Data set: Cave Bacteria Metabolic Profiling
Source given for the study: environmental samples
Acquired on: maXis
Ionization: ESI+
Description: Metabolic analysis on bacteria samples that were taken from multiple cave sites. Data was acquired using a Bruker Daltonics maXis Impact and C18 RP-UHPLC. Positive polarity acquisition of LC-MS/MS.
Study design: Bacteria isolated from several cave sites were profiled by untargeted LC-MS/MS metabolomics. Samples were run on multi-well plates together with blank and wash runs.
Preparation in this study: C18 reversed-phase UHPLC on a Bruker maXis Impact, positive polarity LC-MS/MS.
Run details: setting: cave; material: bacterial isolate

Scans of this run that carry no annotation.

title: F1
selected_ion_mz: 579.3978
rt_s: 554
# mass, Height
74.9268, 10
117.0935, 9
168.1463, 9
177.1197, 10
184.8904, 36
184.9991, 11
195.1826, 16
201.1821, 10
227.1210, 10
234.7848, 11
239.1237, 11
246.9577, 10
263.0043, 13
301.1498, 16
302.1536, 11
307.2230, 11
315.2042, 10
323.7990, 11
342.7804, 10
347.2999, 10
352.7930, 10
376.3293, 11
384.2916, 10
384.7788, 10
387.2276, 10
426.3052, 9
439.3484, 12
449.3272, 11
465.2589, 22
466.2579, 18
467.2715, 20
533.3978, 12
533.7675, 10
576.4216, 10
577.3835, 88
579.3975, 100

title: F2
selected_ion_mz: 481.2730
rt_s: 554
# mass, Height
85.0281, 4
116.0547, 5
132.1040, 4
161.0695, 8
172.1080, 5
179.1865, 4
184.8927, 11
191.1105, 5
195.1385, 5
197.1370, 4
223.1185, 5
233.1703, 4
243.2016, 5
256.2757, 6
281.9708, 5
283.2780, 5
287.8391, 6
291.0926, 4
293.2331, 5
295.2722, 4
298.3132, 6
302.8139, 5
317.2473, 5
323.1305, 5
349.1658, 4
366.9599, 4
370.9499, 6
376.7150, 5
390.3397, 4
391.3889, 4
401.2265, 5
433.4435, 7
435.1792, 5
449.5189, 4
478.3520, 6
481.2716, 100

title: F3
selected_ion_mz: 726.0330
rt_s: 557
# mass, Height
115.0810, 48
117.0943, 100
157.1109, 26
175.1395, 37
186.1253, 28
216.1541, 30
233.1752, 41
237.1111, 29
251.1924, 25
255.1634, 28
256.1281, 28
269.1581, 28
284.8227, 39
306.1689, 25
314.2033, 25
320.0429, 28
331.2122, 35
337.1806, 27
388.2368, 24
389.2620, 36
390.2487, 25
447.3004, 64
449.3033, 37
505.3470, 76
505.4536, 30
515.4327, 31
562.4032, 28
563.3875, 41
619.4092, 31
621.4174, 39
661.9764, 29
679.4722, 26
681.4501, 33
720.3106, 25
723.4476, 33
724.4540, 31

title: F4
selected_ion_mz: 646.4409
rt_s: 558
# mass, Height
168.0740, 3
172.0993, 2
184.8962, 2
205.0921, 3
207.1418, 3
216.1040, 3
223.1017, 3
234.1557, 14
235.1573, 4
241.1122, 3
262.1487, 10
280.1593, 15
281.1766, 2
283.1216, 4
302.1422, 4
323.2230, 2
325.0984, 2
326.1580, 3
328.8222, 2
362.1725, 2
363.1745, 2
387.2701, 2
409.2169, 2
474.2917, 7
475.2910, 5
481.2794, 3
534.3156, 7
535.3167, 2
584.4062, 3
586.4194, 13
586.5216, 2
587.4157, 5
590.4186, 3
642.5534, 2
644.4272, 3
646.4399, 100

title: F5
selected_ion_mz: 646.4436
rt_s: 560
# mass, Height
84.0867, 3
102.1001, 4
109.1037, 3
123.0812, 3
133.0746, 4
143.0961, 3
207.1414, 4
216.1035, 4
223.1000, 4
225.0974, 3
234.1525, 28
241.1133, 3
260.1376, 4
262.1487, 15
280.1600, 14
281.1631, 5
362.1662, 6
391.2115, 7
414.2704, 5
415.2713, 5
422.1844, 4
431.2628, 4
438.2977, 4
474.2907, 10
475.2986, 6
476.3029, 5
481.2679, 3
534.3145, 12
535.3146, 6
586.4182, 14
587.1653, 3
587.4203, 5
588.4258, 3
590.4102, 3
644.4207, 6
646.4442, 100

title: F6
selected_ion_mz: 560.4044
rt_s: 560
# mass, Height
99.0501, 4
121.0314, 5
137.1433, 4
177.0903, 8
179.0755, 7
179.9323, 3
181.1255, 17
184.8917, 5
187.0931, 3
197.0863, 3
204.0825, 3
207.1402, 6
208.1384, 5
232.1393, 4
234.1912, 4
236.1346, 11
237.1366, 4
254.1408, 5
276.1324, 5
313.1394, 4
336.1516, 8
337.1505, 7
337.2365, 5
372.2757, 3
386.2414, 4
403.2173, 4
441.3311, 3
446.2614, 11
448.2755, 49
449.2824, 15
450.2778, 4
451.2329, 5
490.5278, 3
500.3829, 7
558.3904, 18
560.4020, 100

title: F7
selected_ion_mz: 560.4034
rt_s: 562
# mass, Height
142.9344, 5
172.1026, 5
177.0945, 9
178.0956, 6
178.1246, 5
179.0693, 10
181.1264, 8
184.8895, 5
193.1287, 6
197.0852, 7
199.1065, 6
208.1337, 11
234.1144, 8
236.1329, 17
237.1304, 9
238.7517, 6
258.9099, 5
276.1228, 12
309.2055, 6
310.9761, 5
336.1537, 10
388.2550, 6
389.2681, 7
391.2166, 7
397.0205, 5
404.2139, 5
446.2592, 15
447.2589, 11
448.2761, 31
449.2834, 7
500.3771, 12
501.3817, 8
558.2346, 6
558.3922, 18
558.4517, 11
560.4025, 100

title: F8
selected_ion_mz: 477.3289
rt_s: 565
# mass, Height
89.0617, 16
97.1150, 17
109.1038, 19
111.0832, 22
115.0803, 19
137.0667, 19
145.1079, 18
153.0583, 100
155.0779, 18
163.1170, 16
171.0702, 64
206.1225, 18
208.1666, 18
218.1218, 23
251.0481, 34
252.0549, 25
254.1411, 24
263.0593, 17
289.1032, 19
305.2231, 18
306.1893, 16
307.1200, 28
309.1181, 24
363.1765, 23
364.8461, 19
365.2032, 30
366.1762, 16
367.2763, 17
417.3188, 29
418.3154, 18
427.3200, 16
431.3558, 17
470.8778, 16
475.2554, 21
475.3464, 22
477.3278, 82

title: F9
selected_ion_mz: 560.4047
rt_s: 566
# mass, Height
147.1216, 3
162.1316, 4
163.1162, 8
173.0981, 3
190.1272, 13
191.1340, 3
197.0862, 4
208.1398, 5
216.1090, 3
218.1234, 8
234.1167, 2
236.1344, 16
252.1281, 5
254.1055, 2
254.1452, 8
303.1623, 5
305.1819, 8
336.1481, 2
386.2397, 3
387.2440, 2
388.2549, 14
389.2576, 3
446.2588, 4
448.2787, 21
448.4799, 2
449.2831, 4
450.2889, 2
498.3707, 3
500.3817, 21
501.3823, 12
543.4194, 2
557.4095, 2
557.4406, 3
558.3913, 5
558.4478, 3
560.4057, 100

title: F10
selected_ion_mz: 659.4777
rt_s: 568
# mass, Height
136.0704, 6
139.1261, 8
162.9112, 6
172.1267, 6
207.1385, 5
223.1549, 5
242.8520, 5
243.8629, 6
268.8233, 6
269.1559, 31
306.1395, 10
310.1294, 5
333.1527, 20
334.1323, 10
353.2126, 13
353.2794, 7
375.1951, 6
381.2840, 11
402.2872, 5
417.2820, 10
435.2176, 8
435.3130, 6
443.3320, 6
463.2889, 7
465.3472, 9
466.3372, 9
487.3083, 9
546.4079, 7
547.3456, 15
548.3524, 7
577.4672, 9
599.4537, 27
600.4578, 13
657.3718, 5
657.4503, 7
659.4756, 100

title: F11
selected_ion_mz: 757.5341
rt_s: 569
# mass, Height
125.0632, 2
151.0878, 2
175.1346, 4
184.8914, 3
186.1292, 3
228.1623, 2
237.1549, 2
245.1155, 2
254.1020, 3
283.0406, 2
284.8192, 4
324.1683, 3
338.1670, 2
347.8084, 2
362.1784, 2
408.2458, 3
415.1792, 2
447.3084, 6
457.3507, 2
461.3683, 3
474.3789, 2
505.3344, 3
506.3515, 3
563.3925, 3
590.3067, 2
593.3824, 2
622.4323, 2
633.4476, 2
677.4992, 2
679.4667, 3
682.6001, 2
749.6339, 3
751.5836, 2
755.4763, 4
755.5551, 2
757.5377, 100

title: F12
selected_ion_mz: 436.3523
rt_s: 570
# mass, Height
89.0599, 7
93.1292, 7
111.0790, 5
117.0786, 6
121.0324, 6
122.0339, 6
122.1086, 5
147.1143, 5
148.9839, 6
149.0271, 100
150.0313, 16
151.0314, 8
170.9991, 6
172.9934, 6
178.9660, 5
183.0686, 7
186.1231, 7
189.1647, 6
196.0697, 5
231.1053, 7
234.1642, 7
265.0525, 6
275.1336, 6
292.2778, 6
298.3548, 7
303.8148, 8
314.1679, 6
336.1665, 6
347.3004, 6
354.8051, 6
358.9659, 6
383.3107, 7
384.9548, 8
386.0320, 6
390.3401, 7
434.4043, 5

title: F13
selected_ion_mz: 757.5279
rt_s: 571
# mass, Height
77.9340, 2
117.0957, 2
147.9236, 2
157.1212, 2
158.0859, 2
171.1580, 2
184.8915, 3
185.8983, 2
186.1278, 2
197.1151, 2
233.1751, 3
235.1660, 2
244.1668, 3
304.1227, 2
332.8282, 2
345.1895, 2
379.2302, 5
390.2549, 2
407.3007, 2
435.2280, 2
447.2947, 6
503.3011, 2
505.3405, 5
563.3792, 3
619.4138, 3
621.4396, 4
661.4706, 3
677.4896, 2
680.4628, 2
721.6322, 2
726.8909, 2
738.4897, 3
749.5688, 2
749.7756, 2
754.4008, 2
757.5251, 100

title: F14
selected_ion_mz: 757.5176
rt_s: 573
# mass, Height
117.0909, 7
157.1090, 3
162.9129, 3
175.1320, 5
177.1185, 3
185.1087, 3
186.1243, 3
233.0860, 3
233.1799, 5
291.2219, 3
305.1502, 3
319.1339, 3
320.9724, 3
343.9627, 3
389.2514, 3
390.2723, 3
436.2403, 3
447.2889, 5
504.3417, 3
505.3413, 3
561.3647, 2
563.0710, 3
563.3818, 4
565.4886, 2
588.4587, 2
621.4121, 4
621.4973, 2
622.4293, 3
668.6439, 3
692.5914, 2
698.4787, 3
755.4606, 5
757.5172, 100

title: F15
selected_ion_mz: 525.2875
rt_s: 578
# mass, Height
81.0719, 10
107.0863, 6
111.1141, 8
190.8998, 7
191.8984, 6
212.0601, 5
213.1151, 7
226.0686, 6
233.1680, 6
237.0388, 6
246.8365, 7
255.1025, 6
264.1989, 6
288.1597, 7
291.2691, 6
295.9319, 7
342.2429, 6
344.0545, 6
367.8087, 6
398.9430, 6
403.3343, 6
440.1136, 6
441.8015, 6
461.3951, 7
477.2098, 7
478.8672, 6
479.3109, 6
480.3081, 6
484.3069, 6
495.8272, 6
505.3625, 7
522.2496, 8
522.5905, 8
523.2600, 8
523.5974, 10
525.2851, 100

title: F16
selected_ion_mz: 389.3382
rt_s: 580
# mass, Height
87.0470, 11
95.0843, 15
120.0889, 10
121.0274, 10
125.0935, 11
135.1133, 11
136.1180, 11
139.1121, 14
146.9132, 12
149.0238, 100
149.0547, 16
150.0278, 18
155.1078, 10
165.0995, 12
177.1634, 9
188.1091, 9
193.1286, 10
202.0131, 11
208.9110, 11
215.1834, 9
220.8657, 10
222.9622, 10
229.1306, 10
243.1311, 9
250.1047, 10
276.2328, 10
280.1816, 9
301.1733, 10
309.0900, 11
309.1669, 11
312.8160, 13
313.2697, 9
345.2726, 10
387.2361, 12
387.3194, 17
389.3422, 50

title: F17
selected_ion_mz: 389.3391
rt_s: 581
# mass, Height
59.8976, 8
86.0577, 10
99.0262, 9
107.0823, 8
130.0712, 9
135.1180, 8
138.1432, 8
139.1145, 12
149.0236, 100
149.0995, 10
150.0263, 19
163.0779, 11
167.0362, 8
167.0773, 7
177.1106, 9
184.8884, 16
187.1073, 8
189.1248, 6
189.1604, 7
199.1502, 11
215.2565, 8
247.8529, 6
249.1031, 7
249.1878, 10
283.1710, 8
307.2338, 7
321.3074, 12
342.2214, 7
346.2856, 9
349.1806, 7
351.0739, 7
387.2100, 8
387.2371, 13
387.2831, 12
387.3216, 15
389.3399, 46

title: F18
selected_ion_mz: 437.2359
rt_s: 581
# mass, Height
77.0321, 4
95.0824, 5
108.9146, 5
121.0975, 4
137.0956, 5
149.0213, 11
149.1359, 5
149.8334, 5
151.1453, 5
155.0461, 5
158.0863, 6
163.1539, 5
172.0957, 11
174.1024, 4
184.9195, 5
188.9089, 4
193.1122, 5
200.1163, 4
215.2536, 5
231.1028, 5
233.2260, 4
237.1432, 6
241.1548, 4
251.2316, 6
267.1086, 8
269.8315, 5
284.8192, 4
321.2753, 5
373.3003, 4
378.2054, 5
379.2383, 4
383.3604, 4
389.2717, 4
390.3510, 4
421.3731, 4
437.2346, 100

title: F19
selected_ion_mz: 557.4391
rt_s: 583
# mass, Height
96.1222, 5
137.0217, 6
149.0218, 5
167.1184, 3
172.0940, 4
180.1552, 4
191.9978, 4
205.1216, 3
211.0744, 4
223.0544, 5
223.0752, 5
236.1327, 4
240.1649, 3
241.0779, 3
250.1458, 3
252.8726, 3
255.1028, 3
278.1790, 4
281.1742, 3
283.2413, 3
287.1453, 4
288.0623, 4
303.8322, 4
336.2424, 5
351.2191, 3
388.2558, 4
404.3376, 3
405.4655, 3
446.2280, 3
468.8594, 4
489.2151, 4
489.2855, 4
501.3539, 4
513.3847, 6
519.2610, 4
557.4388, 100

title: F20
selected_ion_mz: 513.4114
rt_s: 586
# mass, Height
86.0171, 5
97.0677, 6
120.9902, 6
125.0980, 6
135.0787, 5
135.1133, 5
143.9288, 5
145.0830, 7
179.1480, 7
186.1160, 5
188.0710, 7
190.8618, 6
200.1246, 6
206.9190, 6
213.0891, 5
219.1733, 5
239.0939, 6
263.1629, 7
285.8330, 7
295.1666, 5
298.1075, 6
316.2745, 7
319.1302, 6
339.6738, 5
346.1448, 6
351.2599, 6
363.7867, 5
365.8065, 5
387.2386, 6
410.3592, 6
424.2585, 5
426.8008, 6
469.4059, 5
511.3842, 6
511.4201, 7
513.4118, 100

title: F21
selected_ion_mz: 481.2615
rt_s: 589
# mass, Height
79.0551, 6
80.9486, 8
111.1184, 5
151.1110, 5
167.1620, 7
172.0992, 10
184.8870, 6
195.0756, 5
197.0601, 5
197.1243, 5
199.0379, 7
200.0628, 5
200.1669, 6
205.1927, 6
215.0960, 5
240.0939, 7
240.1217, 5
257.1387, 7
295.1462, 5
332.1906, 6
335.3028, 5
345.1952, 5
351.2376, 5
357.3663, 5
362.8472, 6
372.8432, 6
377.3861, 7
401.3651, 6
401.8072, 7
435.3481, 5
435.8003, 6
437.4617, 5
447.1647, 5
479.2528, 9
479.5082, 8
481.2628, 100

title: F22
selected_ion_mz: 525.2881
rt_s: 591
# mass, Height
95.0842, 7
151.1036, 7
170.1046, 9
171.0756, 7
172.1053, 7
190.9069, 9
193.0485, 9
195.0893, 8
202.1204, 7
208.9081, 7
209.1093, 7
215.1105, 7
223.1017, 7
249.1154, 7
260.1318, 6
265.2501, 8
269.1231, 7
331.2094, 8
343.2588, 7
350.2354, 7
354.1904, 7
361.3151, 8
381.3350, 7
382.2050, 7
387.2502, 7
430.9626, 7
435.2276, 8
442.7910, 8
443.8080, 9
462.4463, 7
479.3722, 7
493.4357, 8
510.5147, 7
522.6013, 8
523.2755, 7
525.2873, 100

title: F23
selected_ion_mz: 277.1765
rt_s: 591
# mass, Height
74.8976, 11
83.0364, 10
87.0456, 12
92.0597, 12
107.9706, 7
120.0911, 9
121.0293, 9
125.0602, 8
130.0892, 10
133.1014, 10
134.0640, 11
137.1054, 9
146.9782, 8
147.0674, 10
149.0225, 100
150.0231, 9
161.0961, 9
167.0258, 8
172.0997, 9
174.1311, 7
175.1109, 11
175.1477, 8
182.0919, 7
189.0153, 8
201.0441, 16
203.1419, 11
205.1556, 7
206.2047, 8
214.0157, 8
219.0526, 7
220.0599, 7
220.0805, 9
236.0514, 11
257.0653, 7
260.1372, 8
261.1449, 8

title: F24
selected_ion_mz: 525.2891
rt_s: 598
# mass, Height
95.0865, 9
105.0680, 11
107.0887, 11
124.9983, 12
131.9074, 9
135.1230, 9
167.0880, 10
181.1602, 8
186.1146, 8
188.0742, 10
190.9034, 10
198.1140, 11
206.0969, 11
215.1783, 9
236.1743, 12
259.1227, 12
279.1221, 10
279.1486, 8
291.6808, 12
303.1819, 9
323.2101, 8
341.1932, 11
344.7715, 8
375.4550, 9
384.3310, 10
385.8094, 9
395.3911, 9
411.3274, 10
421.0966, 9
430.8567, 12
434.2384, 10
477.8300, 10
495.8556, 10
523.2723, 16
523.3288, 15
525.2913, 100

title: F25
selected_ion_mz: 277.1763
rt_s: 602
# mass, Height
87.0465, 11
91.0535, 11
93.0367, 12
107.0882, 8
116.0690, 9
119.0909, 13
125.0644, 10
131.0885, 10
137.0586, 8
141.1331, 8
148.0838, 8
149.0242, 100
149.0991, 8
150.0247, 23
157.0795, 19
161.1262, 10
169.9722, 9
171.0676, 10
172.0959, 28
173.1041, 8
174.1073, 8
179.1211, 8
191.0950, 11
197.0597, 10
201.0439, 8
204.1856, 11
206.0731, 8
222.7986, 9
230.1574, 9
233.1465, 8
237.0600, 9
240.2721, 9
248.1027, 8
261.1734, 9
263.1044, 9
275.2883, 10

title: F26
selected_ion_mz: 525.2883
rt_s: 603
# mass, Height
95.0880, 7
131.0862, 6
135.1131, 11
143.1094, 6
161.0555, 8
162.9074, 6
172.0924, 6
173.1046, 6
177.0202, 6
178.1275, 7
184.8812, 6
190.9003, 14
191.8982, 6
209.0888, 6
210.9036, 7
211.1288, 6
237.0722, 6
249.1841, 6
257.1924, 7
290.2451, 6
305.0593, 8
310.9620, 7
323.3015, 7
349.3507, 6
379.3302, 6
383.3167, 8
409.3203, 6
433.2635, 8
439.3463, 6
480.2630, 6
481.0878, 6
481.4061, 8
494.7517, 6
506.1577, 6
523.2805, 8
525.2875, 100

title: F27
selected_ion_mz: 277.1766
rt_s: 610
# mass, Height
87.0472, 9
107.0616, 9
111.0555, 10
121.0250, 18
130.0854, 15
132.0919, 10
135.0994, 11
136.0623, 9
149.0235, 100
155.0731, 8
158.0883, 8
161.1441, 9
164.0768, 7
167.0463, 10
168.0884, 8
169.9673, 7
172.0999, 21
174.0787, 10
174.1049, 7
183.1153, 11
189.1438, 11
189.1711, 8
197.1074, 8
201.0489, 8
201.1213, 12
205.1385, 9
211.0742, 8
219.0584, 11
219.1732, 8
219.2321, 7
224.0141, 8
231.1298, 12
233.1559, 8
250.1204, 7
257.2374, 11
275.2821, 7

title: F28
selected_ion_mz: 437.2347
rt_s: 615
# mass, Height
57.9384, 8
78.9154, 10
90.9757, 10
97.1049, 11
107.0842, 11
113.0607, 9
119.0824, 9
123.0784, 9
123.1153, 10
125.0579, 8
137.9748, 9
149.0231, 16
152.1658, 11
153.0917, 10
153.1286, 10
167.1464, 9
172.8977, 9
198.1161, 9
225.1370, 9
233.1922, 10
249.2533, 8
265.2079, 11
267.0595, 9
267.1079, 17
268.1150, 14
293.0834, 9
305.2922, 10
344.2573, 9
375.3996, 8
389.3452, 9
391.3524, 8
395.3619, 8
421.2092, 8
434.3320, 9
435.2212, 16
437.2344, 100

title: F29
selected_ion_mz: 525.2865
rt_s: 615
# mass, Height
109.1012, 9
152.0335, 8
154.1610, 12
172.0962, 8
172.9762, 7
180.0349, 6
186.1077, 6
190.1663, 9
190.8965, 6
190.9126, 10
190.9550, 8
191.0264, 7
221.2172, 7
252.1426, 9
255.1056, 6
286.1454, 7
295.1732, 8
296.9038, 10
299.1447, 8
301.2352, 9
303.1807, 6
355.1186, 7
361.0844, 8
361.2771, 7
362.9641, 7
373.1998, 11
439.8510, 7
440.8354, 8
454.3810, 7
460.4306, 7
481.3586, 6
497.8298, 7
507.4067, 7
523.2817, 14
523.4405, 7
525.2876, 100

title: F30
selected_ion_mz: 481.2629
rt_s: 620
# mass, Height
95.0845, 5
121.1019, 6
133.0853, 7
141.0858, 5
145.0927, 7
155.0758, 6
167.1469, 5
171.0473, 6
175.1504, 6
179.1402, 8
181.0101, 6
186.1108, 6
191.1642, 5
192.1136, 6
214.1149, 6
217.0715, 5
219.1823, 6
221.1526, 5
236.1708, 6
247.0587, 5
254.1009, 10
277.1424, 5
290.1038, 5
293.1759, 5
312.9395, 5
315.1975, 6
348.9319, 6
375.2963, 6
378.1939, 5
396.2142, 7
417.4137, 5
420.1948, 6
433.2746, 7
449.0670, 5
479.2841, 6
481.2595, 100
